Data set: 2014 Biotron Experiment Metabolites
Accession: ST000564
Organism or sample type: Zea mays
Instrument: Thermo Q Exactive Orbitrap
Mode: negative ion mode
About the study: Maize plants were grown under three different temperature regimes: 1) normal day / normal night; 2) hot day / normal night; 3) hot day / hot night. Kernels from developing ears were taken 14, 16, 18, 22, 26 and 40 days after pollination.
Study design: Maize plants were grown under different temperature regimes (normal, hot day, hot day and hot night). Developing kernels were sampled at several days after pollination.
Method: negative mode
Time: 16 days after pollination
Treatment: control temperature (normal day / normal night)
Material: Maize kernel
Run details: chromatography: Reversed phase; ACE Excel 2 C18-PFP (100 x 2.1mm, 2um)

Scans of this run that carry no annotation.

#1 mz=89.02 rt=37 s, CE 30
"mz","rel. int."
"60.9924","999"
"89.0240","65"

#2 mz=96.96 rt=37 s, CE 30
"mz","rel. int."
"78.9585","999"
"96.9598","293"

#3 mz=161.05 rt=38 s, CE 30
"mz","rel. int."
"59.0130","14"
"73.0289","34"
"88.9908","13"
"102.9884","41"
"103.9893","105"
"104.9862","313"
"116.9860","15"
"130.9834","56"
"131.9848","379"
"132.9807","999"
"133.9851","18"

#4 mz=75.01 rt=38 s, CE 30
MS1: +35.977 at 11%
"mz","rel. int."
"59.3531","14"
"65.5893","16"
"72.9924","33"
"75.0082","999"

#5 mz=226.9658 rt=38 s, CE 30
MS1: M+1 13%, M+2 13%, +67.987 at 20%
"mz","rel. int."
"86.9935","10"
"102.9884","46"
"114.9885","28"
"130.9833","999"
"131.9845","73"
"158.9781","858"
"159.9798","69"

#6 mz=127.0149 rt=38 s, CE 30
"mz","rel. int."
"82.9889","999"
"83.0501","43"
"84.8939","46"
"92.1041","61"
"99.0088","47"
"100.0033","50"
"114.9512","63"
"127.0149","506"

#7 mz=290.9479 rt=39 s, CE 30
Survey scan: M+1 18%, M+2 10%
"mz","rel. int."
"61.9878","29"
"74.9931","17"
"128.9679","999"
"129.9688","80"
"132.9813","21"
"146.9611","30"
"147.9743","13"
"159.9799","17"
"160.9755","28"
"174.9563","74"
"175.9701","42"
"200.9523","272"
"201.9543","22"
"222.9349","13"

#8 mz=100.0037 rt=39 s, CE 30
"mz","rel. int."
"55.0180","20"
"72.9924","235"
"100.0037","999"

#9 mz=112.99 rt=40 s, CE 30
"mz","rel. int."
"68.9950","999"
"69.0339","16"
"84.9900","16"
"112.9860","67"

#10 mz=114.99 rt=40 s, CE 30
"mz","rel. int."
"86.9935","20"
"102.9884","999"
"103.9892","98"

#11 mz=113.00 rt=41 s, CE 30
"mz","rel. int."
"68.9950","999"
"69.0339","10"
"84.9905","25"
"112.9993","195"

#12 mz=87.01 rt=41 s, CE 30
"mz","rel. int."
"51.6947","41"
"52.5223","36"
"59.9850","44"
"62.6491","46"
"81.8004","42"
"84.3831","43"
"87.0083","999"

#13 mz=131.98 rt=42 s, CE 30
"mz","rel. int."
"74.9932","200"
"75.9941","54"
"76.9907","68"
"102.9884","999"
"103.9893","294"
"104.9862","266"

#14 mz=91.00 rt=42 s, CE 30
"mz","rel. int."
"58.2190","262"
"63.1032","265"
"65.0136","999"
"66.3005","235"
"85.2253","242"

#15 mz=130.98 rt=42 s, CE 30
"mz","rel. int."
"74.9932","188"
"75.9941","21"
"102.9884","999"
"103.9893","91"
"130.9838","34"

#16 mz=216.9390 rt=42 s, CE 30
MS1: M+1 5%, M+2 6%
"mz","rel. int."
"60.9923","89"
"88.9877","999"
"104.9843","12"
"126.9441","602"
"132.9798","12"

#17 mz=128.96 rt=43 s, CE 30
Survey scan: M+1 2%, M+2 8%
"mz","rel. int."
"54.8135","938"
"64.7705","831"
"71.3183","883"
"77.8012","925"
"85.4633","919"
"85.8449","999"
"111.1556","882"

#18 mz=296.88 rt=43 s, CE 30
"mz","rel. int."
"128.9596","999"

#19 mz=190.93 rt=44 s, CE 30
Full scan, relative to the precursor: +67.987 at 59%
"mz","rel. int."
"74.0239","60"
"102.9483","401"
"104.0349","999"
"106.0394","55"
"146.9386","56"

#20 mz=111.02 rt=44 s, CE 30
"mz","rel. int."
"68.0134","47"
"68.0250","59"
"78.9584","999"
"99.0946","43"
"111.0200","397"

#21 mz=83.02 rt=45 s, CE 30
"mz","rel. int."
"51.5340","873"
"74.2676","999"

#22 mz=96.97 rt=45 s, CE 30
"mz","rel. int."
"78.9585","999"
"96.9694","200"

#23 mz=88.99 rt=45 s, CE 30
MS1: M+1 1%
"mz","rel. int."
"59.0131","146"
"60.9924","999"
"71.0133","19"
"88.9877","574"

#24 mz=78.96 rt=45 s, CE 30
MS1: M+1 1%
"mz","rel. int."
"78.9183","15"
"78.9585","999"

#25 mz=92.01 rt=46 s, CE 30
"mz","rel. int."
"65.0138","999"
"66.0092","41"
"85.1215","45"

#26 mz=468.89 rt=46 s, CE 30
"mz","rel. int."
"78.9584","385"
"88.9874","38"
"96.9694","999"
"128.9596","42"
"131.0459","442"
"132.0302","42"
"138.9799","147"
"168.9906","101"
"169.9864","28"
"173.1042","25"
"199.0011","140"
"259.0230","460"
"305.9197","401"
"338.8343","33"

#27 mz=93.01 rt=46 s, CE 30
"mz","rel. int."
"63.0766","82"
"65.0138","999"
"66.0091","178"

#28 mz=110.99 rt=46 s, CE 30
"mz","rel. int."
"78.9585","999"
"80.9649","16"

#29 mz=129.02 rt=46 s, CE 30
"mz","rel. int."
"56.0704","892"
"57.0154","927"
"65.7733","847"
"106.1565","999"

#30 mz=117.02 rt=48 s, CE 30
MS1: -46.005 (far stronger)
"mz","rel. int."
"59.0131","11"
"71.0133","20"
"72.0085","432"
"73.0288","17"
"74.0241","999"

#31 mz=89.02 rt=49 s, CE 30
"mz","rel. int."
"58.0053","19"
"59.0131","956"
"60.9924","999"
"71.0134","190"
"72.9924","45"

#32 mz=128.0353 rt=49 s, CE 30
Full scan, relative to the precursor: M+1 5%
"mz","rel. int."
"82.0292","22"
"84.0447","18"
"85.0288","9"
"99.0084","8"
"128.0353","999"

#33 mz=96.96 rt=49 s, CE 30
"mz","rel. int."
"78.9584","999"
"79.9567","11"
"96.9598","416"

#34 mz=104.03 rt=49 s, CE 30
"mz","rel. int."
"59.0131","40"
"72.0084","461"
"74.0241","999"
"75.0081","10"

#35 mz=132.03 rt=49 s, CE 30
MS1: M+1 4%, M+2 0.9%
"mz","rel. int."
"71.0133","126"
"72.0084","18"
"88.0399","999"
"89.0433","34"
"114.0194","75"
"115.0037","276"
"132.0302","470"

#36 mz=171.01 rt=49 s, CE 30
"mz","rel. int."
"78.9585","999"
"96.9693","118"
"127.0516","12"
"171.0065","300"

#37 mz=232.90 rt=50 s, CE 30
"mz","rel. int."
"78.9585","171"
"96.9596","649"
"96.9694","999"
"102.0560","13"
"128.0354","48"
"135.0301","77"
"146.0461","147"
"148.0504","26"
"165.0413","22"
"202.0835","11"

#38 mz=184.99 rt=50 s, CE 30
"mz","rel. int."
"78.9585","557"
"87.0082","13"
"96.9694","999"
"110.9853","57"
"115.0511","12"
"143.0465","20"
"166.9752","24"

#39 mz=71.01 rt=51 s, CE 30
"mz","rel. int."
"50.5155","36"
"66.3237","37"
"71.0132","999"

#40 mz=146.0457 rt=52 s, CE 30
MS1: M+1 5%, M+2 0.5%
"mz","rel. int."
"85.0291","18"
"102.0556","999"
"103.0592","36"
"128.0354","562"
"129.0386","22"
"146.0457","468"

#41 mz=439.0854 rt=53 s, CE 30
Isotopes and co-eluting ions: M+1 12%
"mz","rel. int."
"78.9584","122"
"96.9693","999"

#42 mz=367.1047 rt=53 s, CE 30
"mz","rel. int."
"77.0599","999"
"109.9385","946"
"118.0349","987"
"229.2654","999"
"258.8024","993"

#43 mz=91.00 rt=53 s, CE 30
"mz","rel. int."
"59.8506","613"
"61.3478","636"
"64.5766","551"
"65.0138","999"

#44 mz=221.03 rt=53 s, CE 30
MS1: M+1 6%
"mz","rel. int."
"57.0338","62"
"59.0131","43"
"71.0132","124"
"72.9926","38"
"85.0290","53"
"87.0082","36"
"87.0448","39"
"89.0240","68"
"129.0193","999"
"130.0229","38"
"133.0142","87"
"135.0121","48"
"141.0192","57"
"159.0298","75"

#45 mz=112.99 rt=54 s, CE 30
"mz","rel. int."
"55.0182","11"
"57.0338","47"
"68.9952","999"
"69.0339","16"
"84.0213","20"
"85.0291","176"
"112.9860","53"

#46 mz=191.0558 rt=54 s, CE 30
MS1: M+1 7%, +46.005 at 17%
"mz","rel. int."
"71.0128","9"
"72.9924","33"
"73.0287","9"
"85.0290","100"
"87.0084","36"
"93.0341","20"
"99.0083","87"
"111.0086","22"
"111.0452","47"
"117.0193","46"
"127.0399","19"
"129.0194","24"
"173.0458","41"
"191.0557","999"

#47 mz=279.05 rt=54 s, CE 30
"mz","rel. int."
"78.9585","125"
"96.9694","999"
"98.0244","15"

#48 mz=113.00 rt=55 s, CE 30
"mz","rel. int."
"57.0338","32"
"68.9950","999"
"84.0214","17"
"85.0291","119"
"112.9992","93"

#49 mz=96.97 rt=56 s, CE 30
"mz","rel. int."
"78.9585","999"
"79.9568","11"
"96.9693","196"

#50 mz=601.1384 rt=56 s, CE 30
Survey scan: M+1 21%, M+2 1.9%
"mz","rel. int."
"78.9584","138"
"96.9694","999"
"101.0238","12"
"138.9803","68"
"168.9904","86"
"199.0011","109"
"223.0007","19"
"241.0117","16"
"259.0228","511"
"260.0259","14"

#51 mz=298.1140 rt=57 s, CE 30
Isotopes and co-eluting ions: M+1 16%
"mz","rel. int."
"59.0131","28"
"71.0130","25"
"72.0085","60"
"74.0240","69"
"87.0081","24"
"89.0240","40"
"118.0510","999"
"119.0348","135"
"119.0544","24"

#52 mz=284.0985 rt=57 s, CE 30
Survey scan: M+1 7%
"mz","rel. int."
"59.0130","28"
"71.0131","27"
"72.0084","21"
"74.0240","40"
"75.0079","45"
"87.0083","188"
"89.0238","45"
"103.0030","23"
"104.0349","999"
"105.0191","308"
"146.0456","20"

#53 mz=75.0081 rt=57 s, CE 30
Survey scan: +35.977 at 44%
"mz","rel. int."
"72.9927","46"
"75.0082","999"

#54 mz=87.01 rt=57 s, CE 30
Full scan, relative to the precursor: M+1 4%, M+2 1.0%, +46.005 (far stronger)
"mz","rel. int."
"53.3236","12"
"59.0132","88"
"60.1433","12"
"66.7726","11"
"72.9924","27"
"87.0085","999"

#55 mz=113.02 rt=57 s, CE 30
"mz","rel. int."
"57.0339","22"
"68.9950","999"
"84.0213","10"
"85.0291","80"

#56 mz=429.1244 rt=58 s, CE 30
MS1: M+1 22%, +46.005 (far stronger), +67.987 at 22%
"mz","rel. int."
"59.0131","20"
"71.0133","11"
"87.0082","999"
"88.0117","11"
"89.0242","25"
"96.9695","20"
"100.0401","14"
"101.0241","18"
"113.0246","10"
"119.0346","30"
"179.0568","14"
"341.1108","11"

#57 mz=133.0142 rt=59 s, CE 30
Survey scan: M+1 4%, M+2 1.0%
"mz","rel. int."
"71.0133","406"
"72.0165","10"
"72.9924","86"
"89.0240","67"
"115.0037","999"
"116.0071","25"
"133.0142","401"

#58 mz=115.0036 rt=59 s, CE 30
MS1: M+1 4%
"mz","rel. int."
"71.0132","999"
"72.0165","12"
"92.1035","24"
"115.0036","131"

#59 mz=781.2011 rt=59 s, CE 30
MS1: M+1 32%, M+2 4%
"mz","rel. int."
"78.9585","79"
"96.9695","999"
"439.0852","19"

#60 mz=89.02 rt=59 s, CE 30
"mz","rel. int."
"58.0051","23"
"59.0131","724"
"60.9923","328"
"71.0132","135"
"72.9924","36"
"89.0239","999"
